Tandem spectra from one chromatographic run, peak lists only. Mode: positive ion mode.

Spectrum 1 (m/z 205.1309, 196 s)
data = [(205.1324,100),(196.1226,5),(178.1224,49),(170.1714,9),(169.0205,5),(167.0768,6),(167.0194,3),(163.0174,6),(153.1338,6),(145.0663,5),(129.0977,5),(121.0348,5),(116.0549,5),(115.0305,4),(112.0293,7),(107.0850,5)]

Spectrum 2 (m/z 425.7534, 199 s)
data = [(424.2322,11),(417.7428,13),(417.2403,36),(406.2464,15),(395.2370,12),(377.0192,15),(331.1823,12),(221.1377,11),(217.1050,20),(210.1167,31),(199.1257,24),(188.1049,45),(178.1157,12),(177.1093,40),(166.0898,47),(155.0993,15),(145.1037,12),(144.0750,36),(133.0866,80),(103.0382,14),(89.0591,100),(87.0449,11)]

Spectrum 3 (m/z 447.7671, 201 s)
data = [(440.2521,8),(439.7506,20),(439.2540,48),(437.2809,8),(436.7734,10),(428.2670,16),(276.1538,9),(261.1340,10),(254.1409,18),(232.1326,20),(221.1360,14),(210.1132,21),(207.0584,8),(195.0920,7),(188.1034,38),(177.1130,44),(166.0911,73),(163.0948,9),(144.0747,11),(133.0864,84),(131.0688,10),(89.0596,100)]

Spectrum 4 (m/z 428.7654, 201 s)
data = [(283.1716,7),(279.1838,4),(221.1386,22),(219.1228,5),(199.1268,22),(197.1004,3),(178.1167,4),(177.1124,70),(168.1072,6),(155.0998,21),(153.0814,3),(146.0954,10),(134.0866,13),(133.0851,85),(124.0811,26),(107.0688,8),(103.0458,3),(102.0684,28),(90.0611,5),(89.0597,100),(87.0449,17),(80.0555,21)]

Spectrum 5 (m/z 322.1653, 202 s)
data = [(320.2462,20),(320.2136,6),(303.2303,6),(277.1643,10),(276.1608,62),(274.1571,9),(231.1408,6),(212.1335,7),(208.0965,6),(200.1308,30),(183.1015,7),(182.1177,12),(177.1205,7),(167.0901,6),(165.0918,14),(162.1099,11),(154.1229,100),(137.0971,17),(124.0480,6),(123.0432,91),(95.0881,9),(77.0409,7)]

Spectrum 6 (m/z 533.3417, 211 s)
data = [(533.3447,13),(531.2846,14),(527.8203,21),(527.3068,44),(525.3375,22),(524.8287,21),(516.8160,10),(516.3198,16),(298.1674,18),(295.6903,12),(276.1495,14),(254.1406,27),(232.1285,32),(221.1375,16),(210.1178,30),(188.1042,13),(177.1131,46),(166.0872,15),(144.0785,14),(133.0864,100),(89.0593,94),(87.0446,10)]

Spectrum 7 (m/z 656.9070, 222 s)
data = [(656.9083,23),(655.3539,29),(649.3962,7),(327.2043,8),(318.2117,8),(317.7029,9),(276.1567,11),(265.1667,14),(254.1454,10),(243.1496,12),(232.1326,24),(221.1375,19),(210.1171,11),(199.1223,8),(188.1014,12),(177.1123,52),(175.0951,11),(166.0919,13),(133.0864,100),(124.0810,12),(89.0596,73),(87.0447,12)]

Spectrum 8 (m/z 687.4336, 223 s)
data = [(687.4311,100),(684.9122,9),(681.8925,31),(681.4041,20),(679.9241,21),(679.4178,19),(678.9254,58),(559.8567,9),(375.2403,10),(295.6886,18),(265.1615,12),(254.1509,9),(232.1326,9),(221.1432,15),(199.1240,11),(177.1121,43),(166.0909,13),(144.0757,24),(133.0849,99),(131.0695,9),(89.0602,76),(87.0451,21)]

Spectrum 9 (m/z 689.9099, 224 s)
data = [(689.9155,41),(688.3633,11),(688.2972,11),(687.9365,21),(687.4268,21),(681.9040,11),(681.3862,21),(679.4256,14),(678.9402,9),(678.9099,13),(353.2189,9),(221.1369,19),(210.1156,8),(177.1137,31),(155.1034,11),(146.0956,8),(144.0797,11),(134.0893,8),(133.0850,100),(131.0694,9),(124.0807,16),(89.0604,47)]

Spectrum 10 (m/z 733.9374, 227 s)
data = [(733.9330,100),(732.3693,10),(731.9615,38),(731.4630,43),(726.9420,13),(726.4270,16),(725.9221,21),(725.4185,28),(723.4618,11),(722.9384,23),(644.0102,12),(643.9583,9),(622.0214,12),(462.1577,9),(320.1833,10),(261.1460,10),(232.1288,17),(177.1136,37),(144.0743,12),(133.0849,32),(89.0612,35),(87.0415,10)]

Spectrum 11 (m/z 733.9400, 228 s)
data = [(733.9380,68),(732.4087,11),(732.3495,16),(731.9678,44),(731.4668,47),(723.4289,10),(644.0151,35),(639.5103,11),(543.0386,16),(377.0167,13),(318.2032,10),(307.1289,11),(287.1776,14),(265.1642,20),(221.1444,19),(177.1126,58),(175.1011,17),(133.0861,100),(124.0808,21),(117.0944,17),(89.0589,61),(87.0449,22)]

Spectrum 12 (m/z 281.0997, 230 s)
data = [(281.0975,100),(279.1570,9),(276.9241,7),(265.1483,8),(264.2069,11),(239.2582,8),(235.1183,14),(222.0836,9),(219.1477,8),(205.1683,13),(205.0419,7),(177.1128,8),(170.9939,7),(167.0202,6),(163.1101,10),(156.0725,17),(151.1506,7),(133.0865,9),(131.0012,9),(129.0697,11),(121.0133,9),(112.0260,12)]

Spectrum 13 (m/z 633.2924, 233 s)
data = [(633.2989,55),(616.2820,71),(615.2862,100),(590.2986,23),(589.3024,66),(492.2061,29),(491.1988,45),(451.2057,25),(450.2029,50),(339.1289,26),(337.1164,49),(325.1209,37),(315.1310,26),(313.1551,30),(309.1206,26),(299.1393,91),(298.1338,41),(297.1147,25),(279.1126,25),(190.0514,37),(166.0856,35),(164.0706,33)]

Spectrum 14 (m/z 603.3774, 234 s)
data = [(603.3855,15),(586.3458,6),(585.3440,9),(568.3435,5),(567.3386,10),(419.2272,6),(391.2297,3),(347.2060,5),(303.1777,10),(301.1561,5),(259.1537,17),(255.1467,3),(241.1424,5),(216.1311,9),(215.1278,100),(197.1175,4),(189.1147,3),(180.1021,5),(177.1092,3),(133.0859,14),(125.0945,5),(89.0587,8)]

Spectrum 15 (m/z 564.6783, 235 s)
data = [(561.3376,10),(473.1367,10),(379.0996,8),(265.1643,8),(243.1292,8),(232.1331,8),(221.1402,35),(199.1260,31),(180.0973,8),(177.1110,48),(160.0827,8),(155.0962,18),(146.0931,12),(133.0854,100),(131.0695,13),(124.0814,36),(117.0924,11),(103.0381,9),(102.0677,33),(90.0604,8),(89.0609,53),(80.0554,9)]

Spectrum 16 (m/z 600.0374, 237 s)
data = [(565.3536,17),(429.9124,19),(353.2075,16),(301.1569,22),(287.1726,21),(265.1611,22),(243.1523,19),(232.1281,20),(222.1436,16),(221.1380,25),(215.1267,28),(210.1101,26),(208.1268,20),(188.1083,38),(180.1028,24),(178.1175,49),(177.1125,44),(166.2146,16),(144.0737,35),(133.0850,100),(89.0607,69),(87.0476,21)]

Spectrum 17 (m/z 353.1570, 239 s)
data = [(353.1589,100),(351.2170,29),(351.1391,38),(338.1061,13),(317.1660,13),(301.1879,10),(295.1534,18),(293.1376,39),(240.0675,9),(209.0650,10),(206.1800,10),(166.0573,11),(157.0151,10),(156.0777,9),(155.0304,10),(151.1072,10),(151.0751,12),(149.0972,15),(139.1031,11),(133.1030,9),(133.0651,11),(131.0049,12)]

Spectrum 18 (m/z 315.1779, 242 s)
data = [(315.1789,100),(313.1429,7),(297.1771,6),(297.0422,6),(271.1745,7),(270.1420,12),(259.0919,6),(256.1378,14),(256.1115,7),(247.0883,6),(225.0861,7),(224.0729,6),(222.1376,6),(194.1174,11),(170.9994,8),(161.0788,7),(145.1034,6),(143.0714,6),(134.1052,8),(125.0919,6),(112.0209,6),(95.0819,6)]

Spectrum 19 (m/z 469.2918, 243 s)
data = [(469.2913,100),(467.2628,6),(453.2279,9),(451.2681,4),(406.1596,4),(395.1669,3),(356.2670,4),(355.2574,6),(354.2230,3),(310.2578,5),(309.2643,5),(301.1529,7),(277.2155,3),(199.1290,3),(189.1664,4),(167.1114,3),(166.0873,3),(157.0617,6),(147.1183,3),(133.0829,5),(111.0571,10),(89.0627,5)]

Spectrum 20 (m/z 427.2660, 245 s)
data = [(427.2662,100),(425.2864,5),(425.2287,16),(425.1789,74),(373.2594,6),(366.1642,6),(365.1561,28),(305.1331,14),(283.1524,6),(251.1846,6),(245.1184,6),(243.0827,5),(215.1285,11),(212.1337,5),(193.0479,5),(175.1281,11),(175.0992,5),(166.0877,6),(163.1097,13),(121.0753,4),(117.0924,30),(79.0547,7)]

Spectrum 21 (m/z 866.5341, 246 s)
data = [(866.5398,100),(767.4782,13),(534.3469,11),(515.2831,11),(465.2293,19),(443.2348,13),(427.2384,12),(415.2364,14),(392.7513,12),(347.2057,29),(328.1552,10),(285.1766,14),(260.1565,11),(259.1562,18),(216.1312,20),(215.1282,78),(185.1040,12),(147.1186,15),(133.0866,18),(125.0991,14),(90.0651,18),(89.0591,23)]

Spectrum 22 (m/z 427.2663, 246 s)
data = [(427.2648,70),(425.1811,100),(410.2181,5),(394.1906,4),(367.1651,8),(365.1604,15),(347.2319,4),(344.1827,5),(322.6761,4),(305.1703,4),(305.1403,9),(267.1720,4),(223.1348,7),(215.1308,6),(175.1357,9),(163.1200,4),(155.1035,4),(149.1330,5),(148.9853,4),(121.0768,11),(117.0916,7),(89.0589,5)]

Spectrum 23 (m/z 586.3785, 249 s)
data = [(586.3725,60),(551.3344,15),(466.2379,12),(465.2271,47),(464.2155,78),(421.2346,17),(420.2273,12),(406.2147,21),(348.2050,9),(347.1980,14),(346.1952,26),(333.1842,36),(332.1756,9),(269.1426,11),(239.1567,8),(201.1391,8),(200.1374,17),(199.1343,100),(177.1127,12),(175.0968,11),(133.0846,35),(89.0601,37)]

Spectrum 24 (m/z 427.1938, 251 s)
data = [(427.1957,100),(425.3005,13),(425.2389,10),(425.1812,6),(409.2787,5),(391.2092,7),(367.1703,9),(307.1538,10),(247.1749,6),(223.1553,6),(217.1159,5),(217.0828,6),(195.0884,5),(193.0832,7),(181.1269,6),(175.0781,5),(165.1315,6),(151.0760,5),(144.0971,5),(109.0938,5),(81.0722,5),(79.0584,9)]

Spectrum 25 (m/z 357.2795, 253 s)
data = [(357.2754,100),(355.1714,10),(262.1883,13),(261.1824,10),(249.1844,6),(247.1686,9),(223.1484,7),(221.1594,10),(214.9964,6),(211.1510,9),(201.1625,15),(154.0777,6),(147.1175,17),(145.1041,12),(143.0539,6),(136.1178,7),(135.1184,8),(133.0980,14),(119.0855,11),(107.0866,7),(88.8679,7),(81.0711,11)]

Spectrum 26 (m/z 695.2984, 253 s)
data = [(693.4271,11),(692.4622,12),(679.3936,11),(605.2529,19),(604.2499,36),(603.2521,100),(530.2142,14),(529.2131,57),(512.2075,11),(511.1983,30),(493.1850,21),(449.2558,12),(431.2467,28),(413.2349,38),(395.2260,34),(387.1893,9),(343.1632,12),(280.1197,32),(264.9911,10),(246.9754,24),(199.1328,13),(133.0861,12)]

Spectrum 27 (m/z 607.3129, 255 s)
data = [(607.3073,51),(605.3527,10),(605.3036,11),(357.1457,11),(341.1508,5),(305.1541,8),(303.1708,11),(293.1865,6),(292.1731,9),(291.1679,38),(289.1543,5),(287.1360,9),(275.1616,7),(273.1599,31),(257.1312,5),(196.1003,5),(180.1011,23),(167.0888,8),(166.0860,100),(149.0803,7),(148.0752,38),(89.0598,5)]

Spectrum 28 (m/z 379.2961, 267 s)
data = [(379.2977,100),(362.2823,27),(361.2836,86),(344.2627,16),(320.1475,6),(319.1523,15),(290.1949,6),(245.1920,7),(237.1659,8),(227.1805,4),(199.1160,4),(185.0956,9),(177.1259,6),(171.1205,5),(163.0730,8),(147.0776,9),(143.1065,5),(133.1002,6),(128.0653,7),(121.1022,4),(117.0715,5),(81.0700,4)]

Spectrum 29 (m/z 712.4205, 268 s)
data = [(712.4146,100),(710.3997,6),(710.2501,6),(709.4575,5),(709.3749,5),(709.2975,6),(704.8150,5),(598.1315,6),(562.1621,5),(555.2572,5),(553.3458,5),(477.2403,6),(468.3176,6),(399.8995,6),(351.2236,5),(313.2600,5),(210.1136,6),(189.1019,6),(175.0986,5),(133.0847,9),(132.0705,5),(87.0491,5)]

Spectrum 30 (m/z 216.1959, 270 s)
data = [(216.1976,65),(198.1862,9),(175.1896,6),(174.1856,100),(157.1781,5),(156.1731,9)]

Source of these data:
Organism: Homo sapiens
Acquired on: maXis
Study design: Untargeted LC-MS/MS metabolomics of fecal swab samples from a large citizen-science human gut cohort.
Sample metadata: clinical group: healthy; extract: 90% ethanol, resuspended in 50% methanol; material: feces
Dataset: AmericanGut3K dataset
Tags: Fecal
